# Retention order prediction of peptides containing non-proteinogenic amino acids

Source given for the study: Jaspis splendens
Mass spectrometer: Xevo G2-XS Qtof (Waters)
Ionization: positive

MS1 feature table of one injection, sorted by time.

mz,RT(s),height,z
243.885,648,2.6e2,-
101.071,648,5.2e2,-
223.988,649,3.2e2,-
182.961,649,4.7e2,-
268.268,649,2.4e2,-
269.245,649,2.7e2,-
91.509,650,2.6e2,-
88.075,650,3.0e2,-
182.965,651,3.5e2,-
241.221,651,2.3e2,-
101.076,651,3.8e2,-
243.884,651,2.4e2,-
281.247,651,4.9e2,-
255.224,651,3.8e2,-
639.170,651,3.5e2,-
297.240,651,3.3e2,-
253.218,651,2.7e2,-
112.017,652,4.1e2,-
149.025,652,3.0e2,-
241.213,652,2.6e2,-
885.505,652,2.3e2,1
182.960,652,5.8e2,-
243.879,652,3.2e2,-
100.510,652,2.4e2,-
610.587,652,5.4e2,-
90.506,652,4.3e2,-
284.265,652,3.3e2,-
223.987,652,2.9e2,-
102.091,652,5.6e2,-
269.251,652,2.5e2,-
99.509,652,3.9e2,-
90.512,653,2.5e2,-
297.245,653,3.3e2,-
268.266,653,3.3e2,-
153.128,653,2.3e2,-
610.576,653,4.0e2,-
284.260,653,2.5e2,-
556.451,653,2.4e2,-
341.270,653,2.5e2,-
284.268,653,4.5e2,-
